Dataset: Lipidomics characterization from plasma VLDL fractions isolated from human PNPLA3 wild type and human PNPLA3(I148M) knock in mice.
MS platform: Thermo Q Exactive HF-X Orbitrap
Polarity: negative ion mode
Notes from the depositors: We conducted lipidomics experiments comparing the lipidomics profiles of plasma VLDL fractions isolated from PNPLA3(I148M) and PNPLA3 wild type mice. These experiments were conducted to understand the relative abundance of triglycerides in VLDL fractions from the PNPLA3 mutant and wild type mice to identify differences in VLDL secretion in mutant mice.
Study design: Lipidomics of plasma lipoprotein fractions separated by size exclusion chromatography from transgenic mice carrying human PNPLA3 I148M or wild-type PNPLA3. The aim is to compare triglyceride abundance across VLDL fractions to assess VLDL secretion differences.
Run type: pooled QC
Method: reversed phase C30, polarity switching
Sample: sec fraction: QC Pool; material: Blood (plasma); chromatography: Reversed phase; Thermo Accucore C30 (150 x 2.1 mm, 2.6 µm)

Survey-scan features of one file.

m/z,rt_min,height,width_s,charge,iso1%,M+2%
554.939,8.02,8.6e4,5,-,-,-
250.981,8.04,2.2e5,10,-,-,-
249.023,8.04,1.8e5,19,-,-,-
208.073,8.04,8.7e4,71,-,-,-
401.088,8.05,9.1e4,6,-,-,-
1866.941,8.07,1.4e5,27,-,-,-
331.973,8.10,9.9e4,49,-,-,-
492.856,8.11,1.1e5,8,-,-,-
466.945,8.11,9.9e4,40,-,-,-
249.015,8.13,1.2e5,11,-,-,-
245.989,8.14,1.3e5,227,-,-,-
458.895,8.14,1.0e5,71,-,-,-
294.954,8.14,9.8e4,13,-,-,-
244.114,8.16,9.0e4,8,-,-,-
1165.989,8.17,1.1e5,36,-,-,-
472.936,8.20,1.1e5,64,-,-,-
248.830,8.22,1.2e5,9,-,-,-
282.943,8.22,1.1e5,59,-,-,-
248.775,8.22,9.1e4,9,-,-,-
493.337,8.24,1.3e5,5,-,-,-
222.878,8.26,1.0e5,11,-,-,-
1533.952,8.26,9.1e4,6,-,-,-
249.213,8.29,1.6e5,41,-,-,-
244.114,8.29,8.4e4,31,-,-,-
1833.936,8.32,1.2e5,48,-,-,-
201.099,8.32,1.0e5,26,-,-,-
249.963,8.32,8.9e4,11,-,-,-
638.813,8.36,9.3e4,36,-,-,-
527.467,8.36,9.1e4,7,-,-,-
690.783,8.36,8.6e4,19,-,-,-
247.795,8.38,1.1e5,40,-,-,-
632.884,8.38,9.0e4,28,-,-,-
763.606,8.39,1.0e5,8,-,-,-
576.883,8.41,1.1e5,29,-,-,-
249.964,8.42,1.2e5,9,-,-,-
396.891,8.42,9.6e4,22,-,-,-
794.634,8.42,9.3e4,11,-,-,-
688.787,8.45,9.8e4,13,-,-,-
452.923,8.45,9.6e4,34,-,-,-
248.731,8.46,3.0e5,11,-,-,-
248.937,8.48,2.1e5,19,-,-,-
248.775,8.51,9.5e4,9,-,-,-
249.119,8.52,1.2e5,25,-,-,-
658.820,8.52,1.1e5,38,-,-,-
506.872,8.54,9.1e4,11,-,-,-
243.061,8.54,8.8e4,28,-,-,-
236.930,8.55,1.0e5,16,-,-,-
249.439,8.57,9.8e4,46,-,-,-
359.108,8.57,8.6e4,28,-,-,-
248.830,8.58,1.2e5,20,-,-,-
249.220,8.64,1.3e5,37,-,-,-
248.830,8.66,1.3e5,17,-,-,-
376.068,8.67,8.8e4,15,-,-,-
249.964,8.67,8.6e4,5,-,-,-
242.177,8.69,1.2e5,132,-,-,-
762.536,8.72,2.9e5,6,1,54,-
248.775,8.73,1.2e5,10,-,-,-
249.120,8.74,1.1e5,16,-,-,-
1165.988,8.82,1.1e5,52,-,-,-
1965.927,8.82,1.0e5,13,-,-,-
248.933,8.83,1.2e5,6,-,-,-
250.160,8.85,1.1e5,11,-,-,-
250.981,8.85,8.6e4,13,-,-,-
247.795,8.86,9.9e4,14,-,-,-
201.099,8.86,8.5e4,42,-,-,-
248.907,8.91,2.7e5,6,-,-,-
249.010,8.91,1.8e5,14,-,-,-
243.061,8.91,8.6e4,16,-,-,-
248.937,8.92,1.7e5,11,-,-,-
483.443,8.92,8.9e4,8,-,-,-
248.731,8.94,3.1e5,14,-,-,-
249.213,8.94,1.8e5,33,-,-,-
251.092,8.94,1.4e5,69,-,-,-
586.838,8.94,8.4e4,8,-,-,-
1366.978,8.95,1.2e5,82,-,-,-
203.060,8.95,9.9e4,28,-,-,-
222.000,8.95,9.2e4,93,-,-,-
250.981,8.98,1.2e5,37,-,-,-
222.878,9.03,2.1e5,4,-,-,-
236.930,9.03,1.4e5,16,-,-,-
353.955,9.03,9.1e4,8,-,-,-
208.073,9.04,9.2e4,37,-,-,-
688.957,9.04,9.0e4,5,-,-,-
303.914,9.07,1.0e5,7,-,-,-
456.898,9.07,9.2e4,15,-,-,-
1866.944,9.13,9.7e4,12,-,-,-
540.924,9.14,8.6e4,20,-,-,-
500.907,9.16,1.0e5,37,-,-,-
401.088,9.17,1.1e5,5,-,-,-
248.937,9.20,1.8e5,6,-,-,-
1533.954,9.20,1.1e5,43,-,-,-
602.853,9.23,1.1e5,15,-,-,-
282.943,9.23,1.1e5,39,-,-,-
233.931,9.25,3.3e5,4,-,-,-
424.889,9.25,2.3e5,6,-,-,-
207.931,9.25,2.3e5,12,-,-,-
331.973,9.29,1.1e5,72,-,-,-
248.775,9.29,8.9e4,8,-,-,-
1833.933,9.30,1.2e5,17,-,-,-
224.889,9.33,1.5e5,15,-,-,-
